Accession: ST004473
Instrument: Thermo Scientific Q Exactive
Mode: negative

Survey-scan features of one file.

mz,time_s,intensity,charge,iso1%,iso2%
379.379,699,2.2e5,-,-,-
243.091,699,2.1e5,-,-,-
88.040,699,1.7e5,-,-,-
183.993,699,1.5e5,-,-,-
149.113,699,1.5e5,-,-,-
433.160,699,1.5e5,-,-,-
184.152,699,1.3e5,-,-,-
148.996,699,1.3e5,-,-,-
278.118,699,1.2e5,-,-,-
152.056,699,1.1e5,-,-,-
230.078,699,9.2e4,-,-,-
249.069,699,8.8e4,-,-,-
247.946,699,7.5e4,-,-,-
339.200,699,7.1e4,-,-,-
136.102,699,7.0e4,-,-,-
452.160,699,5.7e4,-,-,-
380.146,699,5.5e4,-,-,-
232.013,699,4.8e4,-,-,-
85.018,699,4.7e4,-,-,-
409.115,699,4.7e4,-,-,-
167.997,699,4.6e4,-,-,-
186.080,700,4.0e5,-,-,-
309.132,700,2.8e5,-,-,-
153.059,700,2.5e5,-,-,-
378.908,700,2.0e5,-,-,-
135.045,700,1.4e5,-,-,-
219.010,700,1.2e5,-,-,-
376.143,700,9.1e4,-,-,-
334.128,700,7.8e4,-,-,-
397.156,700,7.3e4,-,-,-
378.383,700,6.1e4,-,-,-
156.067,700,6.1e4,-,-,-
513.184,700,5.2e4,-,-,-
130.060,700,5.1e4,-,-,-
223.156,700,5.1e4,-,-,-
377.909,700,4.0e4,-,-,-
135.048,701,3.2e5,-,-,-
102.046,701,3.1e5,-,-,-
117.033,701,3.1e5,-,-,-
453.163,701,2.9e5,-,-,-
370.934,701,2.2e5,-,-,-
239.077,701,1.9e5,-,-,-
186.077,701,1.8e5,-,-,-
371.390,701,1.8e5,-,-,-
99.027,701,1.7e5,-,-,-
373.126,701,1.5e5,-,-,-
563.230,701,1.3e5,-,-,-
71.014,701,1.1e5,-,-,-
210.076,701,1.0e5,-,-,-
331.114,701,9.1e4,-,-,-
121.033,701,8.3e4,-,-,-
619.244,701,7.7e4,-,-,-
228.082,701,7.7e4,-,-,-
579.225,701,6.4e4,-,-,-
145.003,701,6.3e4,-,-,-
89.992,701,5.3e4,-,-,-
269.086,701,5.1e4,-,-,-
353.150,701,5.1e4,-,-,-
134.036,701,4.6e4,-,-,-
393.142,703,3.8e5,-,-,-
564.225,703,3.8e5,-,-,-
229.066,703,3.3e5,-,-,-
211.073,703,2.9e5,-,-,-
120.057,703,2.3e5,-,-,-
77.015,703,2.0e5,-,-,-
370.930,703,1.9e5,-,-,-
91.059,703,1.6e5,-,-,-
201.071,703,1.6e5,-,-,-
130.040,703,1.5e5,-,-,-
116.111,703,1.4e5,-,-,-
430.178,703,1.3e5,-,-,-
86.051,703,1.3e5,-,-,-
107.042,703,1.1e5,-,-,-
165.059,703,1.1e5,-,-,-
365.140,703,8.6e4,-,-,-
392.139,703,7.9e4,-,-,-
225.054,703,6.9e4,-,-,-
138.056,703,6.2e4,-,-,-
377.915,703,6.0e4,-,-,-
243.973,703,6.0e4,-,-,-
90.046,703,5.2e4,-,-,-
179.038,704,3.7e5,-,-,-
92.062,704,3.4e5,-,-,-
174.038,704,1.8e5,-,-,-
104.062,704,1.7e5,-,-,-
116.032,704,1.5e5,-,-,-
185.105,704,1.5e5,-,-,-
76.028,704,1.5e5,-,-,-
325.185,704,1.0e5,-,-,-
136.001,704,7.2e4,-,-,-
326.111,704,6.6e4,-,-,-
102.020,704,5.8e4,-,-,-
143.035,704,5.1e4,-,-,-
89.991,704,4.9e4,-,-,-
199.134,704,4.7e4,-,-,-
215.033,704,4.0e4,-,-,-
135.051,704,3.8e4,-,-,-
564.234,706,3.4e5,-,-,-
118.082,706,3.2e5,-,-,-
378.912,706,2.7e5,-,-,-
105.072,706,1.7e5,-,-,-
317.118,706,1.6e5,-,-,-
149.114,706,1.1e5,-,-,-
288.054,706,9.8e4,-,-,-
141.071,706,8.4e4,-,-,-
116.026,706,7.8e4,-,-,-
114.056,706,6.9e4,-,-,-
120.987,706,6.6e4,-,-,-
378.385,706,5.8e4,-,-,-
128.005,706,5.7e4,-,-,-
316.121,706,4.9e4,-,-,-
136.103,706,4.7e4,-,-,-
372.129,706,4.5e4,-,-,-
164.035,706,4.3e4,-,-,-
138.067,706,4.1e4,-,-,-
145.030,707,3.2e5,-,-,-
567.234,707,9.1e4,-,-,-
282.252,707,7.2e4,-,-,-
183.061,707,6.9e4,-,-,-
137.028,707,4.8e4,-,-,-
287.090,707,4.5e4,-,-,-
563.221,707,4.5e4,-,-,-
136.040,707,3.9e4,-,-,-
378.378,707,3.9e4,-,-,-
116.969,707,3.8e4,-,-,-
161.046,708,1.1e5,-,-,-
116.035,708,1.0e5,-,-,-
212.068,708,5.2e4,-,-,-
159.103,708,4.2e4,-,-,-
125.097,708,4.1e4,-,-,-
262.123,710,9.5e4,-,-,-
331.097,710,6.2e4,-,-,-
461.149,710,5.2e4,-,-,-
244.114,711,3.1e5,-,-,-
289.050,711,2.7e5,-,-,-
227.087,711,2.2e5,-,-,-
250.145,711,6.8e4,-,-,-
283.007,711,4.0e4,-,-,-
379.064,711,3.8e4,-,-,-
106.041,713,3.6e5,-,-,-
367.028,713,6.5e4,-,-,-
322.145,713,6.5e4,-,-,-
107.036,713,5.1e4,-,-,-
573.215,713,4.3e4,-,-,-
152.047,713,4.0e4,-,-,-
141.070,714,9.4e4,-,-,-
283.998,714,5.4e4,-,-,-
377.131,714,4.0e4,-,-,-
243.082,714,3.9e4,-,-,-
94.005,715,8.5e4,-,-,-
144.111,715,4.1e4,-,-,-
140.964,717,9.0e4,-,-,-
149.047,718,3.6e4,-,-,-
185.157,720,7.4e4,-,-,-
141.071,720,6.9e4,-,-,-
261.067,720,3.9e4,-,-,-
130.040,721,1.2e5,-,-,-
95.011,721,4.6e4,-,-,-
114.992,723,3.6e4,-,-,-
74.016,724,4.6e4,-,-,-
160.025,726,5.1e4,-,-,-
381.107,726,3.7e4,-,-,-
135.895,727,1.4e5,-,-,-
116.973,727,9.3e4,-,-,-
132.900,727,5.7e4,-,-,-
137.892,727,4.9e4,-,-,-
98.967,727,4.0e4,-,-,-
208.935,727,4.0e4,-,-,-
96.985,727,3.8e4,-,-,-
119.947,727,3.6e4,-,-,-
130.041,728,5.7e4,-,-,-
116.035,730,7.7e4,-,-,-
202.049,730,4.1e4,-,-,-
162.068,733,4.7e4,-,-,-
285.121,733,4.3e4,-,-,-
99.009,734,4.2e4,-,-,-
94.951,737,5.9e4,-,-,-
76.970,743,3.1e5,-,-,-
115.051,746,1.2e5,-,-,-
96.977,748,1.3e5,-,-,-
141.070,748,9.7e4,-,-,-
95.010,748,6.4e4,-,-,-
123.989,749,6.3e4,-,-,-
134.973,751,3.7e4,-,-,-
162.960,754,2.6e5,-,-,-
100.986,754,1.1e5,-,-,-
94.951,754,6.2e4,-,-,-
101.981,755,4.5e4,-,-,-
206.950,755,3.5e4,-,-,-
204.913,759,4.5e4,-,-,-
286.974,761,6.7e4,-,-,-
204.971,762,2.5e5,-,-,-
228.932,762,1.9e5,-,-,-
188.939,762,1.7e5,-,-,-
270.943,762,1.1e5,-,-,-
144.975,762,6.9e4,-,-,-
198.954,762,5.2e4,-,-,-
159.015,762,3.9e4,-,-,-
334.897,762,3.9e4,-,-,-
268.925,762,3.8e4,-,-,-
328.985,762,3.6e4,-,-,-
182.989,762,3.5e4,-,-,-
181.010,764,3.4e5,-,-,-
246.981,764,1.3e5,-,-,-
223.020,764,1.1e5,-,-,-
143.991,764,8.7e4,-,-,-
294.904,764,6.1e4,-,-,-
310.935,764,4.5e4,-,-,-
173.957,765,5.1e4,-,-,-
154.947,767,3.0e5,-,-,-
232.979,767,5.9e4,-,-,-
174.955,767,3.7e4,-,-,-
285.990,770,4.1e4,-,-,-
158.043,774,3.1e5,-,-,-
222.036,774,2.6e5,-,-,-
88.040,774,2.2e5,-,-,-
245.997,774,1.2e5,-,-,-
246.042,774,7.1e4,-,-,-
262.029,774,4.7e4,-,-,-
249.016,774,4.1e4,-,-,-
304.039,774,3.9e4,-,-,-
272.109,776,1.6e5,-,-,-
305.079,776,1.1e5,-,-,-
89.051,776,4.5e4,-,-,-
202.033,777,1.7e5,-,-,-
125.900,777,1.5e5,-,-,-
196.994,777,1.4e5,-,-,-
180.051,777,9.3e4,-,-,-
233.992,777,7.3e4,-,-,-
127.897,777,6.3e4,-,-,-
293.029,777,6.1e4,-,-,-
140.033,777,5.8e4,-,-,-
176.010,777,5.1e4,-,-,-
353.050,777,4.2e4,-,-,-
75.028,777,4.1e4,-,-,-
147.947,777,3.8e4,-,-,-
123.902,778,3.5e5,-,-,-
292.017,778,3.1e5,-,-,-
281.073,778,2.0e5,-,-,-
235.954,778,1.8e5,-,-,-
102.056,778,1.8e5,-,-,-
303.055,778,1.2e5,-,-,-
116.035,778,1.0e5,-,-,-
294.013,778,9.8e4,-,-,-
168.028,778,8.6e4,-,-,-
400.132,778,6.9e4,-,-,-
334.064,778,6.4e4,-,-,-
303.131,778,6.3e4,-,-,-
174.008,778,6.3e4,-,-,-
422.114,778,6.2e4,-,-,-
309.068,778,4.8e4,-,-,-
232.925,778,4.3e4,-,-,-
287.086,778,4.2e4,-,-,-
119.048,780,1.2e5,-,-,-
125.899,780,1.0e5,-,-,-
341.094,780,5.1e4,-,-,-
175.061,780,4.9e4,-,-,-
89.926,780,4.7e4,-,-,-
214.039,780,4.3e4,-,-,-
116.934,780,3.9e4,-,-,-
276.040,780,3.8e4,-,-,-
282.057,781,7.5e4,-,-,-
185.082,781,5.9e4,-,-,-
363.077,781,3.7e4,-,-,-
99.926,783,3.1e5,-,-,-
462.115,783,1.9e5,-,-,-
197.568,783,1.4e5,-,-,-
242.098,783,9.7e4,-,-,-
278.001,783,8.7e4,-,-,-
130.061,783,7.4e4,-,-,-
220.062,783,4.4e4,-,-,-
133.051,783,4.4e4,-,-,-
135.030,783,4.3e4,-,-,-
235.974,783,3.8e4,-,-,-
118.092,784,3.8e5,-,-,-
147.030,784,9.9e4,-,-,-
300.002,784,4.5e4,-,-,-
238.000,786,3.7e5,-,-,-
192.911,786,3.6e5,-,-,-
538.100,786,2.8e5,-,-,-
196.903,786,1.8e5,-,-,-
357.950,786,1.4e5,-,-,-
138.971,786,1.3e5,-,-,-
273.883,786,1.2e5,-,-,-
196.904,786,1.1e5,-,-,-
216.019,786,5.4e4,-,-,-
225.008,786,4.8e4,-,-,-
112.040,786,4.7e4,-,-,-
195.927,788,3.8e5,-,-,-
260.840,788,3.5e5,-,-,-
196.932,788,3.4e5,-,-,-
314.877,788,2.9e5,-,-,-
79.957,788,2.8e5,-,-,-
175.937,788,9.4e4,-,-,-
232.883,788,9.4e4,-,-,-
98.924,788,9.0e4,-,-,-
198.881,788,7.8e4,-,-,-
338.855,788,7.6e4,-,-,-
137.892,788,7.2e4,-,-,-
176.933,788,6.2e4,-,-,-
330.842,788,6.1e4,-,-,-
127.040,788,6.0e4,-,-,-
95.952,788,5.8e4,-,-,-
254.949,788,5.2e4,-,-,-
409.001,788,5.0e4,-,-,-
149.047,788,3.8e4,-,-,-
197.885,790,2.1e5,-,-,-
218.905,790,2.0e5,-,-,-
456.808,790,1.6e5,-,-,-
492.880,790,1.3e5,-,-,-
156.927,790,1.1e5,-,-,-
158.939,790,1.0e5,-,-,-
434.826,790,9.8e4,-,-,-
317.828,790,9.3e4,-,-,-
314.829,790,8.8e4,-,-,-
318.827,790,8.4e4,-,-,-
528.950,790,7.9e4,-,-,-
612.829,790,7.0e4,-,-,-
322.830,790,5.9e4,-,-,-
576.758,790,5.5e4,-,-,-
316.827,790,4.8e4,-,-,-
226.830,790,4.7e4,-,-,-
236.971,790,4.6e4,-,-,-
218.914,790,3.7e4,-,-,-
158.082,790,3.5e4,-,-,-
270.925,791,3.2e5,-,-,-
238.892,791,1.8e5,-,-,-
320.828,791,1.5e5,-,-,-
358.841,791,1.5e5,-,-,-
294.831,791,1.5e5,-,-,-
343.898,791,1.4e5,-,-,-
478.790,791,1.1e5,-,-,-
194.891,791,1.0e5,-,-,-
143.916,791,8.4e4,-,-,-
380.823,791,7.2e4,-,-,-
319.828,791,6.3e4,-,-,-
192.948,791,5.2e4,-,-,-
598.739,791,3.7e4,-,-,-
180.942,791,3.6e4,-,-,-
152.918,791,3.5e4,-,-,-
179.038,793,4.0e5,-,-,-
216.854,793,2.4e5,-,-,-
88.988,793,2.2e5,-,-,-
196.905,793,1.7e5,-,-,-
314.931,793,1.1e5,1,24,-
218.942,793,9.7e4,-,-,-
116.969,793,7.6e4,-,-,-
177.903,793,6.5e4,-,-,-
270.889,793,6.3e4,-,-,-
173.009,793,6.1e4,-,-,-
379.932,793,5.7e4,-,-,-
217.854,793,5.2e4,-,-,-
114.020,793,4.6e4,-,-,-
316.890,793,4.3e4,-,-,-
210.992,793,3.9e4,-,-,-
181.938,793,3.9e4,-,-,-
203.056,793,3.7e4,-,-,-
217.976,794,2.9e5,-,-,-
200.945,794,2.6e5,-,-,-
135.895,794,2.5e5,-,-,-
273.883,794,2.4e5,-,-,-
196.903,794,2.4e5,-,-,-
285.002,794,2.3e5,-,-,-
116.921,794,1.9e5,-,-,-
166.015,794,1.8e5,-,-,-
165.019,794,1.6e5,-,-,-
173.986,794,1.6e5,-,-,-
161.914,794,1.5e5,-,-,-
155.976,794,1.5e5,-,-,-
260.873,794,1.5e5,-,-,-
100.934,794,1.4e5,-,-,-
132.923,794,1.3e5,-,-,-
259.982,794,1.2e5,-,-,-
237.953,794,1.1e5,-,-,-
132.900,794,1.1e5,-,-,-
122.025,794,8.6e4,-,-,-
176.895,794,8.1e4,-,-,-
173.082,794,7.9e4,-,-,-
113.926,794,7.0e4,-,-,-
100.926,794,6.9e4,-,-,-
274.880,794,6.7e4,-,-,-
129.019,794,6.6e4,-,-,-
175.025,794,6.1e4,-,-,-
189.041,794,5.8e4,-,-,-
117.919,794,4.5e4,-,-,-
97.931,794,4.0e4,-,-,-
234.958,794,3.9e4,-,-,-
141.070,795,1.1e5,-,-,-
130.135,795,9.6e4,-,-,-
127.051,795,6.1e4,-,-,-
89.051,795,5.6e4,-,-,-
341.986,795,5.0e4,-,-,-
282.948,795,5.0e4,-,-,-
175.061,795,4.9e4,-,-,-
214.039,795,4.5e4,-,-,-
205.072,795,4.1e4,-,-,-
202.029,795,3.9e4,-,-,-
265.011,795,3.8e4,-,-,-
281.964,795,3.6e4,-,-,-
259.091,797,1.9e5,-,-,-
